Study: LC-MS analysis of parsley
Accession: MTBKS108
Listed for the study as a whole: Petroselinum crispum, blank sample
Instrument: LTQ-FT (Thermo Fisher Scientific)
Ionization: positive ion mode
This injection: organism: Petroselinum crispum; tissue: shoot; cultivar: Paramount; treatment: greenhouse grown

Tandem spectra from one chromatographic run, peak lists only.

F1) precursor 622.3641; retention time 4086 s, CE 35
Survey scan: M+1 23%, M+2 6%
498.1252 [100]  497.1132 [41]  236.0429 [9]  191.0535 [9]  234.9270 [8]  279.1660 [7]  456.2129 [6]  455.0132 [6]  192.0983 [5]  323.7242 [5]  322.9260 [4]

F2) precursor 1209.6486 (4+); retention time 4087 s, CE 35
1476.2048 [100]  1470.2030 [33]  1427.3236 [21]  1261.3711 [20]  1477.2206 [14]  1102.9153 [12]  1356.0472 [11]  1552.6554 [8]  1458.0111 [7]  1354.7963 [7]  410.1077 [7]  1254.7063 [7]  1792.2609 [6]  1553.2909 [6]  516.9450 [6]  946.0576 [6]  1255.6101 [5]  1070.5745 [5]  1343.6263 [5]  1482.4109 [5]  1455.4095 [4]  1460.1863 [4]  1249.9972 [4]  1472.7423 [4]  1610.4567 [4]  1035.0720 [3]  412.2438 [3]  1757.0770 [3]

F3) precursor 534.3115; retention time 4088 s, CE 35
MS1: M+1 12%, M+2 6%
409.0384 [100]  191.0184 [8]  367.1029 [6]  279.0938 [4]  234.9379 [3]

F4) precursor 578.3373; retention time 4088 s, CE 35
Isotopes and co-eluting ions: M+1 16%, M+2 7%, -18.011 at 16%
453.0688 [100]  191.0446 [11]  234.9657 [10]  411.0516 [10]  278.8705 [6]

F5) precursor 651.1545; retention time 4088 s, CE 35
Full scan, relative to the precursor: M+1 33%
272.0652 [100]  270.9915 [100]  520.1902 [88]  519.1254 [31]  566.1580 [7]  434.0943 [6]  565.4612 [4]  476.2229 [4]  433.0203 [3]

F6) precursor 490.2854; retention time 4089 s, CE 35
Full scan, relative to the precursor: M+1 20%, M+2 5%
366.2175 [100]  365.2570 [67]  473.2654 [5]  454.8253 [4]  147.0369 [4]

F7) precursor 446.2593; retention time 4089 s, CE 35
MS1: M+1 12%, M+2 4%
322.1968 [100]  321.2412 [61]  429.2847 [36]  411.3764 [28]  430.0774 [11]  428.0812 [7]  313.1231 [5]  401.4073 [5]  317.3236 [4]  403.1673 [4]

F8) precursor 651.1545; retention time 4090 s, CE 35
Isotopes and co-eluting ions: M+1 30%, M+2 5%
271.0911 [100]  272.0333 [90]  520.1656 [81]  519.1201 [35]  566.1518 [10]  476.2728 [7]  434.1467 [5]

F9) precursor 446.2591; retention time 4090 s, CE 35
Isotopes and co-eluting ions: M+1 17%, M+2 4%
322.1613 [100]  321.0109 [54]  411.4735 [25]  410.4772 [12]  373.1493 [8]  401.1526 [6]  312.9269 [5]  412.3584 [4]  363.7680 [4]  289.2921 [4]  338.2659 [4]  440.2199 [4]  340.1149 [3]

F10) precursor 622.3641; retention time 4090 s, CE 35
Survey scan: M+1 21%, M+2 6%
498.1782 [100]  497.1546 [38]  190.9996 [10]  235.0639 [10]  236.0712 [8]  278.8729 [8]  322.9924 [6]  456.2839 [5]  280.0080 [5]  192.0951 [5]

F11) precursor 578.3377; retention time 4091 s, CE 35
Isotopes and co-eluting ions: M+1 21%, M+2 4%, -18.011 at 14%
454.1152 [100]  453.1092 [57]  412.1061 [10]  190.9728 [10]  278.8224 [8]  411.1332 [7]  561.3465 [7]  234.8586 [7]  236.0123 [5]  192.0233 [5]  280.0160 [5]

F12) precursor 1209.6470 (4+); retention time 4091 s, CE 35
1476.3224 [100]  1464.4755 [21]  1387.4340 [20]  1393.6198 [18]  1261.1436 [16]  1427.3641 [14]  1103.0217 [10]  1055.4775 [10]  1470.5797 [10]  1421.3389 [7]  1488.6519 [7]  1355.7815 [7]  1094.1218 [7]  1460.5146 [6]  1442.9368 [5]  657.9926 [5]  1687.5118 [5]  1401.8651 [5]  771.1742 [5]  1073.4971 [5]  1515.9761 [4]  1394.3773 [4]  1166.5524 [4]  644.9364 [4]  1103.7119 [4]  1477.2567 [4]  1446.7000 [4]  1241.7952 [4]

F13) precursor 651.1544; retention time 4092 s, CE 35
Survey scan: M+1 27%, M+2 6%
271.0394 [100]  520.0770 [86]  272.0467 [84]  519.1186 [33]  566.1522 [8]  434.1850 [5]  404.2165 [4]  476.2070 [3]  433.1061 [3]

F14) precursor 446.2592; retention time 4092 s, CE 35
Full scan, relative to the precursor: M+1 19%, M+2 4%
322.1340 [100]  429.6620 [49]  321.0366 [39]  411.3273 [29]  428.5034 [5]  402.0130 [4]  272.2790 [4]  386.8474 [3]

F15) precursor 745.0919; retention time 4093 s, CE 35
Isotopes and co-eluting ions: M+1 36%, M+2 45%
703.9788 [100]  721.1879 [11]  721.8472 [10]

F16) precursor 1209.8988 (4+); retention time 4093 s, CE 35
1475.9415 [100]  1355.4591 [54]  1476.8143 [42]  1356.6002 [23]  1163.1558 [21]  1131.0521 [18]  1756.9738 [17]  1045.2638 [16]  1764.6252 [16]  1469.1010 [14]  1459.8263 [14]  1049.7552 [13]  1261.1206 [13]  1120.5657 [11]  885.4685 [11]  1003.6442 [9]  1348.7886 [9]  1426.7987 [9]  1246.1169 [8]  946.0762 [8]  1165.3011 [7]  1161.2539 [7]  1046.9724 [7]  494.3846 [6]  1058.0264 [6]  410.3995 [6]  1145.1223 [6]  1857.1379 [6]

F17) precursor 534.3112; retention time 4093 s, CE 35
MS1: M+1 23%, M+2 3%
410.0875 [100]  409.0444 [41]  190.9194 [8]  368.0617 [7]  367.0206 [4]  191.9621 [3]

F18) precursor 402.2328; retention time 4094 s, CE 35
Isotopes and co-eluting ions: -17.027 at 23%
384.1685 [100]  385.2541 [50]  307.0005 [23]  353.1933 [20]  360.6723 [20]  393.1690 [15]  246.9454 [14]  356.0662 [11]  272.1046 [9]  374.3757 [8]  360.0024 [8]  270.2741 [7]  265.0120 [7]  366.3896 [6]  209.1145 [6]  271.2007 [6]  372.6953 [6]  190.1831 [6]  330.7283 [5]  340.3014 [5]  266.8521 [5]  335.0424 [5]  314.9983 [5]  284.2595 [5]  215.0848 [5]  208.2203 [5]  319.2817 [4]  217.0475 [4]

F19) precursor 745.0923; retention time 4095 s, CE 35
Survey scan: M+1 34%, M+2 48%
703.9231 [100]  721.7759 [12]  674.0182 [5]  720.8847 [5]  656.2321 [4]  572.1373 [3]

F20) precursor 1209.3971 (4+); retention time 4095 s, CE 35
1475.7955 [100]  1469.9882 [38]  1464.3312 [35]  1621.4301 [31]  1260.9634 [29]  1047.4219 [25]  1393.2085 [16]  561.0217 [16]  1426.9020 [13]  1226.0382 [12]  1571.6820 [11]  1168.8015 [11]  1451.8354 [10]  1054.4968 [8]  1036.4973 [8]  1460.3014 [7]  950.3010 [7]  1165.6049 [7]  1172.9814 [6]  1105.7671 [6]  1361.3646 [5]  794.5521 [5]  902.6184 [5]  410.2265 [5]  900.5548 [5]

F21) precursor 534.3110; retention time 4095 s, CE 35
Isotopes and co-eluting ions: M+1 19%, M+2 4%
410.0627 [100]  409.0406 [49]  190.9683 [8]  517.2491 [8]  367.1785 [6]  368.0961 [6]  235.0393 [5]  278.9962 [4]  192.0317 [4]  280.0299 [3]

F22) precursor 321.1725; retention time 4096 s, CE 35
145.0510 [100]  232.9278 [65]  189.0747 [41]  303.0775 [35]  147.0513 [26]  191.0783 [24]  277.0965 [20]  235.0651 [13]  263.2706 [10]  102.9239 [7]  278.9161 [6]  274.9674 [5]  179.1004 [4]  276.1905 [3]  209.1292 [3]  156.0065 [3]  164.9889 [3]  285.0442 [3]

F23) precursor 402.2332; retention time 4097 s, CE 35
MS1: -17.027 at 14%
385.0608 [100]  384.1086 [93]  366.7383 [33]  338.6736 [18]  181.2291 [13]  247.0689 [12]  185.0179 [12]  281.2541 [11]  272.2448 [9]  339.3322 [9]  251.2259 [9]  352.9937 [8]  358.4214 [8]  357.3074 [8]  285.2717 [7]  182.0789 [7]  204.9689 [7]  371.3579 [7]  137.1257 [6]  248.0015 [6]  386.2515 [6]  196.0558 [6]  224.0362 [6]  310.7638 [6]  272.9250 [6]  322.8898 [5]  360.1402 [5]  209.2350 [5]

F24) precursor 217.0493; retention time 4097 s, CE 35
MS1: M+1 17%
201.9636 [100]  185.0053 [35]  189.0756 [22]  172.9510 [15]  161.0925 [7]

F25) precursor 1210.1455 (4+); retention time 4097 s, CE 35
1475.9304 [100]  1261.3650 [47]  1355.3805 [39]  1393.3973 [20]  1386.9021 [18]  1470.9175 [15]  1503.9127 [14]  1469.9553 [13]  1427.2755 [13]  1054.3207 [12]  1120.5380 [12]  1102.7577 [11]  1349.6807 [10]  1461.5157 [10]  1472.8756 [9]  1135.7993 [8]  1111.7971 [8]  1193.8293 [8]  1231.8207 [8]  1052.2699 [7]  1892.2517 [6]  658.0598 [6]  1241.4099 [6]  1255.4375 [6]  1410.9498 [6]  1471.7411 [6]  1282.4988 [5]  737.0457 [5]

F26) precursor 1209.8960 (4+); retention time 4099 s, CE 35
1469.8429 [100]  1260.9009 [85]  1355.4840 [62]  1054.4216 [50]  1471.1554 [48]  866.1707 [40]  410.4455 [39]  1476.3452 [33]  1008.5811 [32]  1160.9470 [30]  1018.5261 [23]  1527.8707 [23]  1079.9913 [19]  894.9474 [19]  889.1970 [19]  623.7084 [19]  639.9936 [16]  1173.5529 [14]  1134.6833 [14]  1016.6113 [10]  894.0576 [10]  963.3175 [9]  1463.7736 [9]  1254.4381 [7]  1451.2494 [6]

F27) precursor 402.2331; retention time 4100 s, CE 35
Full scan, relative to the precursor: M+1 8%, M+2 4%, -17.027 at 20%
383.8707 [100]  385.2826 [62]  367.2838 [35]  355.9916 [34]  309.1555 [34]  204.9853 [31]  371.3993 [28]  170.8140 [24]  290.2318 [24]  152.9852 [23]  284.0656 [23]  350.1152 [22]  151.0363 [21]  311.3001 [21]  298.1720 [21]  286.2845 [20]  341.9657 [20]  344.4277 [19]  340.3922 [19]  228.1588 [18]  347.2220 [16]  254.9526 [16]  316.9439 [15]  336.4135 [15]  339.0804 [15]  260.9958 [14]  380.3298 [14]  353.1890 [12]

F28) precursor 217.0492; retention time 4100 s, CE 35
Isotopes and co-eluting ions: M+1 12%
201.9897 [100]  185.0603 [34]  189.1031 [22]  173.0636 [17]  161.0447 [6]

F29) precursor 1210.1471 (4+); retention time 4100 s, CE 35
1475.9290 [100]  1261.1421 [41]  1469.9567 [39]  1054.6392 [18]  1426.8573 [18]  1986.7313 [14]  771.2816 [10]  1393.2460 [10]  1355.0729 [8]  1488.4479 [8]  1891.6671 [7]  1261.8623 [7]  1187.4360 [7]  1082.4937 [6]  1055.3206 [6]  1414.0409 [5]  1386.9519 [5]  1132.5475 [5]  1476.6863 [5]  659.4524 [5]  1237.3201 [4]  1470.6580 [4]  1133.4241 [4]  1174.6807 [4]  1577.8749 [4]  1355.6742 [4]  557.5248 [4]  1616.6451 [3]

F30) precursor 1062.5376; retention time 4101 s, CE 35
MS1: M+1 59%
1044.2518 [100]  1026.2783 [87]  1044.8960 [11]  864.0270 [9]  897.1906 [5]  900.3579 [5]  528.2083 [4]  946.1294 [3]

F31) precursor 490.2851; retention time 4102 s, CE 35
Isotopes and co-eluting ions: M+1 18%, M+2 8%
365.1143 [100]  454.7086 [6]  147.0165 [3]

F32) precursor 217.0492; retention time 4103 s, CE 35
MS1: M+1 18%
201.9264 [100]  184.9420 [34]  188.9605 [26]  173.1082 [17]  161.0219 [8]  199.1192 [3]

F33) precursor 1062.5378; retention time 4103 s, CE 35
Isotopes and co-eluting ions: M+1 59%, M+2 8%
1044.3932 [100]  1026.3983 [42]  864.5033 [5]

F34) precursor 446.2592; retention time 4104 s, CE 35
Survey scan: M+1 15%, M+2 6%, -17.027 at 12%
321.0349 [100]  428.2830 [38]  429.1065 [9]  411.2055 [8]  339.1125 [6]  409.8206 [6]  382.6909 [4]

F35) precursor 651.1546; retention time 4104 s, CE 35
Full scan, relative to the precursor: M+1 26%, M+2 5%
271.0700 [100]  519.0724 [60]  565.1509 [5]  433.0660 [5]  475.1613 [4]

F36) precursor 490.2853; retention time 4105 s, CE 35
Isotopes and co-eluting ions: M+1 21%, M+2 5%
365.1665 [100]  454.4364 [5]  472.1798 [4]

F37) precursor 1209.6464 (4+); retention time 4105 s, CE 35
1475.9978 [100]  1426.9055 [45]  1355.5548 [45]  1393.1984 [39]  1261.0658 [23]  1387.1353 [22]  1245.8176 [16]  884.9568 [16]  1189.0702 [14]  1193.1580 [13]  1290.4790 [12]  1349.7042 [12]  1123.1804 [11]  1356.6265 [11]  1469.8729 [10]  1105.6208 [10]  771.3218 [9]  1255.6041 [9]  584.8563 [8]  1427.7081 [8]  1651.0271 [7]  1452.2512 [7]  654.4816 [7]  1192.2595 [7]  1112.4192 [6]  1155.7681 [6]  1808.9465 [6]  902.8463 [6]

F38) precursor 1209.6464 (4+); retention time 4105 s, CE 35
1450.9496 [100]  1146.7322 [49]  1423.0873 [42]  1483.9097 [40]  1047.2827 [40]  936.9442 [17]  1581.2247 [15]

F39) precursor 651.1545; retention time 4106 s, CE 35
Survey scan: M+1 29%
271.0746 [100]  519.0639 [58]  433.0455 [5]  564.9990 [4]

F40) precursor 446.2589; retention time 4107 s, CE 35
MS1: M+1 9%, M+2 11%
321.0287 [100]  428.2219 [32]  429.0278 [29]  400.2573 [4]  430.0397 [3]

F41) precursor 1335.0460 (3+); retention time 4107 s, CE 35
1475.1571 [100]  1616.8641 [60]  1418.7932 [50]  1369.0178 [33]  1167.5651 [28]  1524.7480 [10]  771.2511 [9]  1476.2863 [9]  1036.0867 [8]  1251.6730 [8]  606.2239 [7]  1054.4501 [7]  1080.0710 [7]  1617.7119 [6]  744.3313 [6]  1131.3812 [6]  1171.1553 [5]  819.7819 [5]  624.2878 [5]  675.6003 [4]  794.3504 [4]  679.1337 [4]  1129.4492 [4]  1149.4814 [4]  1748.0326 [4]  1844.4320 [4]  742.1942 [4]  1369.8262 [4]

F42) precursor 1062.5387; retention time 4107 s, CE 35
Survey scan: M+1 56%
1044.2827 [100]  1026.3989 [38]  882.3994 [6]  900.4515 [5]

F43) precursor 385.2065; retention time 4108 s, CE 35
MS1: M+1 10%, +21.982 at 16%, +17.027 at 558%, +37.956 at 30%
367.3292 [100]  339.2397 [15]  253.0794 [15]  311.0109 [14]  327.3098 [13]  239.1213 [12]  353.2646 [11]  271.1891 [11]  269.3032 [8]  368.0092 [8]  203.0810 [8]  293.1814 [7]  165.1340 [7]  255.2009 [6]  325.1870 [6]  251.1072 [6]  177.1017 [5]  195.1839 [5]  313.2705 [5]  278.3214 [4]  376.0222 [4]  343.8050 [4]  211.2437 [4]  111.0410 [4]  296.1438 [3]  357.2065 [3]  245.2537 [3]  133.1217 [3]

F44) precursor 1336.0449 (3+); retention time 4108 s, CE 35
1475.6971 [100]  1617.4119 [95]  1369.4692 [64]  1419.1377 [41]  1616.7206 [37]  1036.1906 [31]  1475.0625 [26]  1266.2920 [23]  771.1230 [19]  1418.5269 [13]  1167.1652 [12]  1168.1565 [11]  1267.3965 [10]  1037.3104 [7]  742.9995 [7]  623.9939 [7]  1054.3937 [7]  1370.4092 [6]  624.8546 [6]  606.5067 [6]  1476.4698 [5]  1607.8068 [5]  772.1410 [4]  1623.9349 [4]  1690.9645 [4]  1008.8260 [4]  1166.0085 [4]  1007.3684 [3]

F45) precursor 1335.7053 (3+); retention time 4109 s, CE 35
1475.2917 [100]  1616.8077 [46]  1369.3062 [40]  771.0274 [20]  1418.8445 [18]  1036.2321 [16]  1127.3271 [12]  1266.3566 [10]  1214.6824 [10]  1476.2389 [8]  1314.8105 [8]  1129.8073 [6]  1370.1013 [6]  1568.2629 [6]  1079.9592 [6]  1607.9684 [5]  1081.0305 [5]  1248.1111 [5]  1167.0179 [5]  625.3586 [4]  465.0991 [4]  1748.0082 [3]  478.3737 [3]  507.2519 [3]  605.9065 [3]

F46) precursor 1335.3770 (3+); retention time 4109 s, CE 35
1475.3615 [100]  1607.9617 [64]  1476.1986 [64]  1418.7246 [61]  1369.3682 [54]  834.4504 [48]  491.1850 [47]  1616.7285 [47]  1305.6641 [46]  1524.7440 [38]  1320.4076 [35]  770.8580 [25]  1290.6724 [22]  509.3748 [21]  1489.6254 [19]  1844.6766 [19]  1266.5790 [13]  1149.1602 [12]  859.0458 [11]  881.9290 [10]  1630.7377 [9]

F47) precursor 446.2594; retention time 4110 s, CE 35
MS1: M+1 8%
321.0623 [100]  410.1374 [26]  429.3351 [13]  369.3279 [8]  338.9972 [8]  400.0800 [7]  418.7798 [7]  410.7755 [7]  190.9756 [6]  393.2719 [5]  397.2345 [5]  436.8861 [4]  265.3041 [4]  360.1759 [4]  430.2217 [4]  233.0072 [4]  408.6694 [3]  329.0369 [3]  403.1794 [3]

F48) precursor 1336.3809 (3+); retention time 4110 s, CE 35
1475.7264 [100]  1617.2321 [55]  1476.3616 [51]  1617.8650 [46]  1369.5654 [42]  1419.4832 [42]  1036.1975 [26]  1370.2531 [20]  771.0690 [19]  1266.4349 [18]  1214.9048 [15]  1037.2623 [13]  1167.0808 [12]  1418.8065 [11]  1267.4028 [9]  1477.1444 [9]  509.0859 [8]  1129.8827 [7]  1569.3242 [5]  625.0541 [5]  624.0880 [5]  1618.8309 [5]  1080.0162 [5]  491.1487 [5]  1691.6206 [4]  588.2675 [4]  1186.8501 [4]  1478.3495 [4]

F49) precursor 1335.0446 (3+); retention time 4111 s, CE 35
1475.1691 [100]  1616.9410 [55]  1036.2001 [29]  1369.1770 [27]  1419.2313 [16]  1266.3523 [12]  1418.6276 [11]  771.1704 [9]  1054.1628 [7]  1475.9148 [5]  1127.5642 [4]  1608.3492 [4]  1690.4254 [4]  1270.4641 [4]  1369.9705 [4]  1080.1799 [3]

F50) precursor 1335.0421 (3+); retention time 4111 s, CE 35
1369.4838 [100]  1317.3842 [62]  1616.2278 [52]  1236.4031 [32]  1607.7744 [30]  1009.2433 [26]  1575.9324 [26]  1260.6011 [25]  1172.4612 [21]  1319.6251 [19]  481.4833 [16]  1617.4401 [14]  1475.2516 [14]  775.2955 [13]  509.8133 [13]  707.4818 [12]  1289.7512 [10]  1275.4075 [9]

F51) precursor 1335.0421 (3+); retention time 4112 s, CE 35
1617.1599 [100]  1418.9954 [71]  1475.7296 [67]  1369.5518 [64]  1475.0773 [41]  770.9545 [24]  1036.1650 [24]  1214.9780 [23]  1266.4829 [22]  1476.4908 [12]  1167.0959 [11]  1186.6172 [11]  624.1912 [10]  1006.4482 [6]  1037.1195 [6]  1618.5162 [5]  771.9201 [5]  1267.4561 [4]  1054.1854 [4]  1747.9640 [4]  1607.9204 [4]  1149.5308 [4]  1370.4204 [4]  1575.1934 [3]  1017.9622 [3]  1691.3110 [3]  606.3785 [3]  1748.7140 [3]
